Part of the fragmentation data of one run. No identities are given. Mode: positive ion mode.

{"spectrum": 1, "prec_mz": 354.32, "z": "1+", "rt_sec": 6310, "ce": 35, "x": [128.95,295.23,313.20,331.03], "intensity": [30,85,1000,430]}

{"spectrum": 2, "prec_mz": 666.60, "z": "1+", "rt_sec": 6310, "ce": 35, "x": [249.07,285.56,321.03,578.27,590.40,620.68,625.08,625.72,626.94,643.63,648.69], "intensity": [1000,249,347,267,260,151,427,275,436,787,593]}

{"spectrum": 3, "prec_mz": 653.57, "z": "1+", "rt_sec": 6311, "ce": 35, "x": [219.25,230.98,232.86,300.95,313.06,327.34,336.86,370.75,371.36,383.31,400.77,595.14,599.70,612.69,625.91,630.56,635.36,653.55], "intensity": [370,166,256,227,195,178,174,340,320,376,305,373,227,1000,239,200,922,173]}

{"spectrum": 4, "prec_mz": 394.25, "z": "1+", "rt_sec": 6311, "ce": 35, "x": [183.69,214.36,237.24,292.24,293.21,309.23,310.23,311.20,312.20,354.03,354.80], "intensity": [34,47,44,53,129,108,646,1000,45,281,40]}

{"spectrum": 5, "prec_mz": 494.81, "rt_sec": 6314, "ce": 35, "x": [405.75,407.64,450.81,451.65,453.83,470.27,471.48,473.73,476.50,481.74,482.86,494.56], "intensity": [43,47,70,39,1000,33,177,61,59,31,65,35]}

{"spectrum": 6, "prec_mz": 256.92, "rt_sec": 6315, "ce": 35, "x": [215.80,233.79], "intensity": [1000,78]}

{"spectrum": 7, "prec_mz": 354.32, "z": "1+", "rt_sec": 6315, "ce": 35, "x": [295.25,313.04,313.98,330.95,333.40], "intensity": [43,1000,31,335,47]}

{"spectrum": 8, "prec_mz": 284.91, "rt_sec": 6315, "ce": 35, "x": [243.84,261.66,266.85], "intensity": [1000,51,34]}

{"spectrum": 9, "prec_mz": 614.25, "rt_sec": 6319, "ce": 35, "x": [307.23,523.76,524.83,547.64,555.46,572.60,573.65,577.33,592.10,592.99,593.71,594.91,595.74,598.05,599.88,600.60,603.26,606.30], "intensity": [309,1000,318,288,307,669,408,379,306,298,725,306,290,358,278,505,360,340]}

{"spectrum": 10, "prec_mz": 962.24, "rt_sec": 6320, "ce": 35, "x": [373.53,814.60,825.38,844.12,863.27,872.39,887.79,888.46,889.37,920.64,923.95,930.86,934.96,943.64], "intensity": [101,160,271,213,144,637,197,189,398,100,133,1000,188,669]}

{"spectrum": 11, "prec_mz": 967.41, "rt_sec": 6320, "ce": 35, "x": [667.93,696.57,846.16,867.39,876.56,877.27,892.33,893.32,922.52,936.44,944.40,948.83,957.84,967.74], "intensity": [215,198,144,249,280,267,78,721,130,576,148,427,1000,423]}

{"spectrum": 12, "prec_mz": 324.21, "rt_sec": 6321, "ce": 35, "x": [268.12,303.39,306.01,306.86,315.33], "intensity": [1000,57,30,32,69]}

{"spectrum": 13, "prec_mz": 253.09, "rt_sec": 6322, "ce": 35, "x": [129.03,150.98,151.97,169.12,197.27,207.08,208.95,211.90,212.90,225.04,232.97,234.76,236.22,238.12,238.94,243.45,244.42,252.95], "intensity": [65,1000,58,60,86,52,57,583,58,477,57,657,95,275,88,478,115,527]}

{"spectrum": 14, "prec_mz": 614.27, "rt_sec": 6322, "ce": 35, "x": [307.46,523.86,532.18,570.68,572.71,576.40,583.46,584.61,585.80,586.54,588.09,593.23,594.26,595.46,596.57,599.98,601.31,604.98], "intensity": [375,435,252,517,472,1000,284,320,549,330,860,681,256,913,688,670,294,349]}

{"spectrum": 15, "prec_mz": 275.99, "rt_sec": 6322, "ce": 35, "x": [169.82,173.86,181.95,197.90,199.88,209.96,215.79,216.94,217.91,227.90,234.88,240.00,245.96,252.82,257.40,258.00,261.35,266.63], "intensity": [472,865,112,308,447,310,309,49,70,1000,211,100,210,67,45,605,43,97]}

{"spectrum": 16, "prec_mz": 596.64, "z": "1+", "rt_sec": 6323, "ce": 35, "x": [506.66,507.74,522.72,524.31,525.39,540.15,541.59,552.49,565.57,567.16,573.65,575.65,578.41,582.50,583.43,585.61,587.55,596.46], "intensity": [710,102,1000,214,39,75,48,64,54,49,162,105,171,119,68,45,120,137]}

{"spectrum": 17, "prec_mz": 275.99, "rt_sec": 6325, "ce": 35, "x": [169.93,173.93,181.97,185.95,187.80,197.98,199.87,203.99,209.98,215.86,216.97,218.03,227.90,234.80,240.00,245.94,257.97,267.06], "intensity": [427,810,122,45,40,284,421,42,252,300,39,65,1000,109,88,151,503,74]}

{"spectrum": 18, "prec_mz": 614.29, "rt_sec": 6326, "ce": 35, "x": [307.46,523.78,524.81,560.35,565.30,576.87,577.67,583.10,585.82,588.56,593.32,596.03,596.89,599.62,600.58,603.35,604.42,606.11], "intensity": [455,598,345,262,272,569,639,367,338,776,709,1000,600,289,450,326,404,647]}

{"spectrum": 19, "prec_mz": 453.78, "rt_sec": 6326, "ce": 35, "x": [363.83,379.76,381.24,408.89,430.45,444.60], "intensity": [1000,59,37,223,33,31]}

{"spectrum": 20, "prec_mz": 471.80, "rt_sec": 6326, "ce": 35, "x": [365.86,396.95,411.83,426.33,427.63,428.81,429.75,430.76,431.71,440.79,443.72,453.72,455.65,456.92,457.93,462.32,467.68,471.66], "intensity": [245,200,230,580,257,398,240,366,372,288,458,263,217,1000,481,298,311,625]}

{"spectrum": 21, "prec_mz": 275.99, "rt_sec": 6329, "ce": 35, "x": [169.97,173.87,181.92,185.83,197.96,199.87,210.00,215.86,216.95,217.99,228.00,231.76,234.83,239.95,245.98,258.00,266.66,267.49], "intensity": [433,956,83,47,272,482,297,268,54,118,1000,52,69,85,150,455,60,49]}

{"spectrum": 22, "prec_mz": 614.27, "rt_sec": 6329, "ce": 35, "x": [307.55,523.23,523.95,539.74,573.52,584.55,585.33,586.72,590.80,592.15,593.93,595.75,596.56,599.42,600.98,604.84,605.80,607.99], "intensity": [232,473,372,649,278,215,397,292,264,222,1000,170,362,256,229,373,182,520]}

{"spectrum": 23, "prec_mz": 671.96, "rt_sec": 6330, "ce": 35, "x": [434.00,567.89,590.22,613.71,631.80,633.91,636.16,637.69,641.38,644.12,654.72,657.30,658.39,660.82,661.47,662.87,663.72,667.05], "intensity": [252,260,367,880,379,297,539,260,300,235,422,322,330,241,1000,704,822,274]}

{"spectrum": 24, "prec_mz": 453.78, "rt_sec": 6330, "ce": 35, "x": [363.89,379.86,408.79,435.79,440.01,444.49], "intensity": [1000,67,234,31,34,49]}

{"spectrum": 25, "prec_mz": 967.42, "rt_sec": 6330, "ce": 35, "x": [639.38,866.47,887.47,923.25], "intensity": [188,824,1000,350]}

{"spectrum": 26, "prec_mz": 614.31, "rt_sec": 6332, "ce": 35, "x": [307.36,309.30,505.12,523.72,541.94,567.75,569.62,571.12,582.23,585.72,591.92,593.36,595.18,595.79,596.41,603.83,605.12,605.78], "intensity": [245,161,164,591,318,314,172,244,146,174,431,172,396,306,490,158,1000,159]}

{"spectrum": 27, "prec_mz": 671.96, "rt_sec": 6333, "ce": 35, "x": [472.36,478.78,499.90,600.87,612.02,616.28,619.33,620.07,624.38,627.98,631.47,641.69,643.45,648.71,650.49,652.20,653.35,655.83], "intensity": [255,361,274,443,329,510,311,569,432,1000,203,942,264,424,405,561,444,448]}

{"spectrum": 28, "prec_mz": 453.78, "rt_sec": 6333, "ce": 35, "x": [363.80,379.91,408.78,435.90,444.24], "intensity": [1000,66,274,46,50]}

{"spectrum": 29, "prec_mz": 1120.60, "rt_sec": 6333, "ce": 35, "x": [643.02,879.09,897.87,984.24,1040.83,1092.49], "intensity": [134,314,1000,320,423,212]}

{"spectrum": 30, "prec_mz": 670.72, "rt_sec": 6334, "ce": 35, "x": [387.02,507.94,517.46,580.86,593.76,594.75,596.60,611.90,612.64,633.49,638.80,642.58,647.70,650.89,652.84,654.31,657.30,661.53], "intensity": [182,247,471,362,286,244,372,795,318,341,302,189,213,360,220,281,198,1000]}

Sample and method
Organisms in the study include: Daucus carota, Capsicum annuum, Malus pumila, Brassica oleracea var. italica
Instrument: LTQ-FT (Thermo Fisher Scientific)
Sample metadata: isolate: KDRI2022_SE62_KP015; organism: Fragaria x ananassa; tissue: fruit
Dataset: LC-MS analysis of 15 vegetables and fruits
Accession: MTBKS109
